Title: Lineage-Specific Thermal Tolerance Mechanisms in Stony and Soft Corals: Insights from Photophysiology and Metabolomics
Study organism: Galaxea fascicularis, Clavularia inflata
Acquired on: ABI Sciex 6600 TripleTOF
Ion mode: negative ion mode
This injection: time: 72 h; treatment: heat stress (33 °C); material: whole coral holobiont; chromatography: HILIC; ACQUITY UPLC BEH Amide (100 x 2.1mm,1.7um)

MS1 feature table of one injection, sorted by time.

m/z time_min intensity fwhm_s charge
294.903 5.70 3.6e6 7 1
490.857 5.70 1.8e6 8 1
99.009 5.70 1.3e6 6 -
686.812 5.70 1.2e6 8 -
336.836 5.70 8.7e5 7 -
742.778 5.70 6.8e5 7 -
688.811 5.70 6.7e5 8 -
139.976 5.70 5.8e5 9 -
142.975 5.70 5.6e5 9 -
159.030 5.71 2.5e6 15 -
548.822 5.71 5.4e5 9 -
782.713 5.71 5.3e5 7 -
88.040 5.72 1.1e6 11 -
138.971 5.75 2.4e6 4 -
198.992 5.75 2.0e6 3 -
376.906 5.76 5.9e5 14 -
94.981 5.80 1.1e6 16 -
295.067 5.80 6.5e5 7 -
278.929 5.80 5.1e5 17 -
99.020 5.81 9.4e6 13 -
135.030 5.81 5.8e6 7 1
130.051 5.81 3.2e6 7 1
202.120 5.81 1.4e6 6 -
195.051 5.81 1.1e6 11 -
243.018 5.81 7.9e5 4 -
169.062 5.81 6.3e5 11 -
103.004 5.81 5.2e5 19 -
93.009 5.82 5.2e6 7 -
112.015 5.82 3.6e6 20 -
193.035 5.82 3.3e6 7 1
165.041 5.82 1.4e6 11 -
192.052 5.82 5.5e5 7 -
200.058 5.82 5.2e5 72 -
248.078 5.83 3.2e6 3 1
157.062 5.83 2.5e6 4 -
122.036 5.83 2.0e6 13 -
146.082 5.83 1.5e6 4 -
220.119 5.83 1.3e6 4 -
207.051 5.84 6.4e5 12 -
75.009 5.85 4.7e6 8 -
201.125 5.85 1.3e6 4 -
98.036 5.85 9.3e5 182 -
285.028 5.85 8.3e5 8 -
87.020 5.86 5.3e6 16 1
82.041 5.86 4.7e6 13 -
158.046 5.86 3.8e6 5 -
116.929 5.86 2.1e6 9 -
90.010 5.87 2.5e6 23 -
212.068 5.87 6.3e5 7 -
91.030 5.88 8.3e6 35 -
149.072 5.88 6.4e6 5 1
113.036 5.88 2.2e6 162 -
117.021 5.88 1.6e6 29 -
167.083 5.88 9.9e5 5 -
225.008 5.88 8.2e5 4 -
399.045 5.88 7.9e5 3 -
341.077 5.88 6.7e5 4 -
583.143 5.88 5.5e5 3 -
106.041 5.90 7.5e6 38 -
93.009 5.90 5.5e6 118 -
112.015 5.90 3.6e6 28 -
82.030 5.90 3.0e6 8 1
325.089 5.90 2.4e6 4 1
325.102 5.90 1.9e6 5 1
225.088 5.90 1.3e6 5 -
525.161 5.90 1.2e6 3 -
509.189 5.90 1.2e6 3 -
423.067 5.90 8.6e5 4 -
341.065 5.90 8.2e5 4 -
181.052 5.90 6.0e5 38 -
133.014 5.91 2.1e6 3 -
89.015 5.91 2.1e6 113 -
115.004 5.91 6.2e5 4 -
407.092 5.91 5.3e5 5 -
269.114 5.92 9.1e5 3 -
99.020 5.93 1.0e7 9 -
82.041 5.93 4.6e6 8 -
191.056 5.93 8.9e5 11 -
339.093 5.93 6.1e5 5 -
166.984 5.93 5.2e5 16 -
109.041 5.94 2.1e6 46 -
175.061 5.94 1.2e6 4 -
125.024 5.94 5.0e5 5 -
193.072 5.95 5.1e6 4 -
122.036 5.95 1.8e6 8 -
205.036 5.95 5.9e5 4 -
161.046 5.96 2.3e6 7 1
205.000 5.97 1.9e6 17 -
236.990 5.97 9.9e5 11 -
374.992 5.97 6.4e5 10 -
404.105 5.99 2.4e6 3 1
377.086 5.99 1.2e6 4 -
343.037 6.01 1.1e6 11 1
259.094 6.01 8.0e5 3 -
99.020 6.02 9.6e6 5 -
117.929 6.02 1.1e6 11 -
194.906 6.03 1.0e7 9 -
359.015 6.03 1.8e6 11 -
195.906 6.03 1.8e6 9 1
503.162 6.03 6.4e5 3 -
